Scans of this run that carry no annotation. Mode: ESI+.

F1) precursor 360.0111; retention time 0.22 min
M [5-20%]: 158.998, 161.027, 170.031, 177.008, 182.995, 189.004, 237.031, 263.059
S [above 20% of base peak]: 170.997, 182.033, 191.039, 200.044, 201.005, 219.018, 261.028, 272.065, 279.038, 321.049

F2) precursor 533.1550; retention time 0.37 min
W [below 5%]: 219.016, 333.049, 381.074
M [5-20%]: 182.032, 242.054, 261.027, 279.039, 281.070, 321.050, 332.086, 344.086, 363.099
S [above 20% of base peak]: 191.039, 200.044, 263.060, 272.065, 353.091, 362.095

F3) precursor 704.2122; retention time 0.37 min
W [below 5%]: 145.049, 325.114, 353.092
M [5-20%]: 163.060, 366.109
S [above 20% of base peak]: 362.096, 365.105

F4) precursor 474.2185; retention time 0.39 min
W [below 5%]: 85.025, 91.038, 97.026, 130.050, 142.054, 189.153
M [5-20%]: 127.040, 132.071, 133.107, 134.045, 145.049, 163.060
S [above 20% of base peak]: 86.098, 132.102

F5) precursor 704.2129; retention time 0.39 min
W [below 5%]: 145.050, 325.114, 353.092
M [5-20%]: 163.060, 366.108
S [above 20% of base peak]: 362.097, 365.105

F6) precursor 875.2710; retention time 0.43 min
W [below 5%]: 353.091, 533.660
M [5-20%]: 363.098, 533.154
S [above 20% of base peak]: 362.097

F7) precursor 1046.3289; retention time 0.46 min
W [below 5%]: 163.061, 325.112, 343.130
M [5-20%]: 363.100, 365.105, 533.655, 534.156
S [above 20% of base peak]: 362.096, 533.153

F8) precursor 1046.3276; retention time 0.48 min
W [below 5%]: 163.061, 534.159
M [5-20%]: 325.113, 343.127, 363.097, 365.105, 533.657
S [above 20% of base peak]: 362.097, 533.155

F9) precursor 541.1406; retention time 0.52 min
M [5-20%]: 97.029, 127.037, 145.048, 174.967, 198.969, 228.978, 234.992, 271.047, 288.996, 301.003, 365.098, 398.042, 399.048
S [above 20% of base peak]: 277.000, 295.015, 337.023, 379.036, 397.042

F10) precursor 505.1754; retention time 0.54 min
M [5-20%]: 109.026, 127.040, 130.060, 131.053, 145.049, 149.059, 161.029, 163.062, 191.045, 200.043, 227.101, 248.042, 264.064, 325.110, 346.104, 362.102
S [above 20% of base peak]: 120.080, 166.086

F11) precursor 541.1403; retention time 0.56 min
M [5-20%]: 127.041, 145.048, 174.970, 216.975, 234.997, 258.990, 271.049, 280.059, 286.987, 295.014, 349.017, 361.070, 370.086, 401.039
S [above 20% of base peak]: 276.999, 337.018, 379.033, 397.044

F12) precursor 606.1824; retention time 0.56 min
M [5-20%]: 182.035, 186.041, 191.038, 200.042, 261.026, 263.056, 264.074, 273.024, 273.083, 279.065, 281.073, 363.100, 365.110, 426.127
S [above 20% of base peak]: 272.064, 353.090, 362.097, 435.125

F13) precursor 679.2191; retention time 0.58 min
W [below 5%]: 362.103, 367.110
M [5-20%]: 337.102, 366.111
S [above 20% of base peak]: 365.107

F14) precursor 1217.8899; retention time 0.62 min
W [below 5%]: 163.054, 281.125, 360.160, 361.149, 366.122, 534.659, 707.224, 876.307
M [5-20%]: 325.116, 343.125, 363.102, 365.108, 534.156, 704.211, 704.720
S [above 20% of base peak]: 362.098, 533.152, 533.654

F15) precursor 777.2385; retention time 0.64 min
M [5-20%]: 186.970, 209.047, 264.063, 276.999, 295.015, 337.030, 365.103, 398.036, 415.053, 426.116, 434.018, 436.136
S [above 20% of base peak]: 353.092, 362.094, 397.043, 433.021, 435.017, 435.125

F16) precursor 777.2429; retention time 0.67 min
M [5-20%]: 174.967, 263.060, 264.067, 278.005, 295.013, 337.018, 353.088, 365.111, 379.035, 397.045, 398.045, 437.016, 491.095
S [above 20% of base peak]: 277.002, 362.094, 433.018, 435.126, 436.129

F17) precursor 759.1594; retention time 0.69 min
M [5-20%]: 179.028, 217.981, 322.051, 393.075, 419.042, 435.099, 441.096, 496.931, 619.463
S [above 20% of base peak]: 261.028, 279.039, 321.051, 417.051, 435.059, 483.103, 484.111, 603.144, 604.146

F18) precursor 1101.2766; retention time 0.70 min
M [5-20%]: 321.052, 362.101, 365.108, 366.105, 417.062, 419.033, 441.091, 533.656, 543.124, 604.140, 723.180, 724.177, 760.173, 761.178
S [above 20% of base peak]: 435.060, 483.109, 603.144, 759.161

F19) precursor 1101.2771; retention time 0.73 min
M [5-20%]: 321.041, 365.111, 419.041, 483.103, 543.126, 544.123, 644.633, 663.175, 760.185, 761.157, 762.163, 763.169
S [above 20% of base peak]: 417.049, 435.060, 603.145, 604.142, 723.191, 759.171

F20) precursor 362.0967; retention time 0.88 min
S [above 20% of base peak]: 105.032, 119.014, 127.040, 128.011, 143.003, 153.033, 161.030, 163.059, 170.997, 191.036, 195.010, 200.039, 204.932, 215.041, 219.019, 251.060, 261.023, 279.042

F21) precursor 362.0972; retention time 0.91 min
S [above 20% of base peak]: 91.040, 105.035, 115.038, 127.041, 140.988, 145.048, 147.003, 163.072, 173.993, 180.002, 182.033, 193.004, 201.049, 219.026, 231.201, 272.876, 279.047, 321.058

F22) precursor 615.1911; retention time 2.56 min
M [5-20%]: 301.073
S [above 20% of base peak]: 337.103, 338.109

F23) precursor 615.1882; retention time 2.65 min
M [5-20%]: 253.034, 267.129, 278.900, 283.067, 301.079, 302.079, 311.120, 337.150, 339.107, 392.893, 400.953, 449.021, 463.276, 469.529, 536.589
S [above 20% of base peak]: 337.103, 338.108

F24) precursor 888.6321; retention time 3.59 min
M [5-20%]: 84.047, 120.083, 129.101, 189.123, 191.116, 192.117, 212.147, 219.119, 240.132, 241.088, 472.250, 774.368, 792.885, 811.583
S [above 20% of base peak]: 183.149, 211.148, 286.176, 287.179

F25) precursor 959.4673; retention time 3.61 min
W [below 5%]: 171.114, 212.150, 858.403, 858.895
M [5-20%]: 183.148, 189.122, 211.144, 287.179, 385.248
S [above 20% of base peak]: 286.177

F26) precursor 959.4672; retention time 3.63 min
W [below 5%]: 171.108, 288.178, 378.668, 385.247, 386.250, 729.344, 826.379, 830.388, 858.406, 858.650
M [5-20%]: 143.118, 183.148, 184.155, 189.124, 287.178, 858.899
S [above 20% of base peak]: 211.143, 286.176

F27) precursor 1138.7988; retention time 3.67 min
M [5-20%]: 84.046, 144.991, 183.149, 233.162, 287.176, 332.199, 949.803, 1013.973, 1038.241, 1062.769, 1067.543, 1067.787, 1068.002, 1074.562, 1076.531, 1092.514
S [above 20% of base peak]: 211.143, 286.177

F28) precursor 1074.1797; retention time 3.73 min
W [below 5%]: 288.172, 686.400, 787.459, 896.074, 939.759, 978.784, 979.118, 979.798, 980.460
M [5-20%]: 183.152, 212.144, 287.181, 385.248, 845.717, 902.745, 940.428
S [above 20% of base peak]: 211.144, 286.177

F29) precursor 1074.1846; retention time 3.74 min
W [below 5%]: 215.141, 216.104, 244.098, 288.180, 401.242, 644.021, 673.343, 801.359, 845.702, 902.741, 917.313, 979.459
M [5-20%]: 183.152, 184.149, 211.143, 287.177, 385.247
S [above 20% of base peak]: 286.175

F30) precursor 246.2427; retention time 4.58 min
M [5-20%]: 88.075, 106.085, 116.987, 146.994, 148.084, 171.026, 183.018, 200.206, 202.214, 203.964, 211.968, 223.052, 228.235, 229.231, 231.096, 237.077, 244.081
S [above 20% of base peak]: 246.241

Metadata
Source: Homo sapiens
Mass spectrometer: maXis
Sample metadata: extract: methanol-water (4:1); clinical group: healthy; material: breast milk; method: positive ESI, C18 RP-UPLC, maXis Impact, 10 uL injection
